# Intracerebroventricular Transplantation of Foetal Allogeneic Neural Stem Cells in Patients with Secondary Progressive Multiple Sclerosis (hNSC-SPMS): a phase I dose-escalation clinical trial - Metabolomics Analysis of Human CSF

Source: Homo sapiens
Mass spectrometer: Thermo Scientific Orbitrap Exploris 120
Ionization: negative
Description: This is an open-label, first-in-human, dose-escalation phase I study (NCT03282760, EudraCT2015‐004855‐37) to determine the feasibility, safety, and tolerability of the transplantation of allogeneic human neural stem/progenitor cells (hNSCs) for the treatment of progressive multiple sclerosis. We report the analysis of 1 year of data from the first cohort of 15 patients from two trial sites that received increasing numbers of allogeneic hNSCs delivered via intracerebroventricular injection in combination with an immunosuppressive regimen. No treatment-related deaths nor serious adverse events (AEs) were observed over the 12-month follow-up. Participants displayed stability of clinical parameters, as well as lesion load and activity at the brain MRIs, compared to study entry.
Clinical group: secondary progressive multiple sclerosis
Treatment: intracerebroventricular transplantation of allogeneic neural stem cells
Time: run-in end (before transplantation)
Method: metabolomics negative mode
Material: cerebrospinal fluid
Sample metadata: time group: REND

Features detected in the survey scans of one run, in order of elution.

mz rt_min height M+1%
381.0474 1.86 1.1e5 -
223.1007 1.86 7.8e4 -
375.2753 1.86 6.8e4 -
343.1249 1.86 6.5e4 -
185.1183 1.86 9.8e5 13
175.0616 1.86 6.0e5 -
287.0800 1.86 3.7e5 11
241.0812 1.86 3.4e5 -
353.0316 1.86 2.1e5 -
507.1216 1.86 1.7e5 -
377.0217 1.86 1.6e5 -
263.0597 1.86 1.1e5 -
449.1499 1.86 8.0e4 -
377.0760 1.86 7.4e4 -
163.0764 1.86 6.7e4 -
447.1344 1.87 1.1e6 -
286.0867 1.87 4.0e5 27
160.9355 1.87 1.6e5 -
115.0401 1.87 1.5e5 -
297.1343 1.87 1.4e5 -
291.1450 1.87 8.4e4 -
357.1554 1.87 8.1e4 -
136.8632 1.87 8.0e4 -
286.0826 1.87 4.8e5 23
321.0808 1.87 2.4e5 -
147.9588 1.87 1.1e5 -
153.0557 1.87 9.8e4 -
355.0286 1.87 8.2e4 -
283.1188 1.87 7.1e4 -
221.0671 1.87 8.0e5 -
149.0096 1.87 2.8e5 -
199.1340 1.87 2.8e5 -
367.0316 1.87 6.8e4 -
276.0538 1.88 3.9e5 -
339.0028 1.88 3.1e5 -
201.1496 1.88 2.8e5 -
281.0882 1.88 1.4e5 -
356.0163 1.88 1.1e5 -
355.0184 1.88 1.1e5 -
223.0823 1.88 8.1e4 -
300.0983 1.88 7.1e5 -
121.0295 1.88 6.1e5 -
443.1415 1.88 5.5e5 24
482.2611 1.88 2.5e5 -
462.1156 1.88 2.1e5 -
310.1636 1.88 2.1e5 -
324.1793 1.88 1.7e5 -
278.0507 1.88 1.4e5 -
237.1167 1.88 1.3e5 -
255.1602 1.88 1.2e5 -
338.0602 1.88 1.2e5 -
522.1375 1.88 1.2e5 -
327.1637 1.88 1.2e5 -
297.0653 1.88 1.0e5 -
403.2339 1.88 7.3e4 -
307.1039 1.89 1.3e6 -
129.0921 1.89 9.0e5 -
225.0076 1.89 6.0e5 -
297.0752 1.89 5.1e5 -
262.0979 1.89 2.8e5 -
267.0725 1.89 1.7e5 -
264.1580 1.89 1.3e5 -
300.1348 1.89 1.1e5 -
141.0921 1.89 1.0e5 -
222.0667 1.89 1.0e5 -
142.9752 1.89 6.8e4 -
207.1058 1.89 9.1e5 -
302.0733 1.89 3.3e5 -
91.0220 1.89 1.7e5 -
279.0481 1.89 1.0e5 -
233.0461 1.89 9.2e4 -
99.0452 1.89 9.1e4 -
225.1496 1.90 2.7e5 -
320.1901 1.90 2.4e5 -
162.0197 1.90 1.5e5 -
587.3072 1.90 1.3e5 -
209.1547 1.90 1.1e5 -
295.1373 1.90 6.8e4 -
253.1445 1.90 3.1e5 16
223.0203 1.90 9.8e4 -
387.2024 1.90 7.4e4 -
218.0823 1.91 3.2e5 -
136.0166 1.91 2.6e5 -
104.9539 1.91 7.8e4 -
122.0248 1.91 6.7e4 -
135.0452 1.91 3.4e5 -
182.9886 1.91 3.1e5 -
243.1602 1.91 3.1e5 -
194.9058 1.91 1.9e5 -
181.0506 1.91 1.1e5 -
92.9280 1.92 1.7e5 -
267.1239 1.92 1.3e5 -
286.2024 1.92 1.2e5 -
208.1091 1.92 1.0e5 -
279.0126 1.92 9.3e5 -
301.0057 1.92 8.9e5 -
278.0152 1.92 3.5e5 -
373.0452 1.92 3.0e5 -
288.0440 1.92 2.9e5 -
147.0281 1.92 2.2e5 -
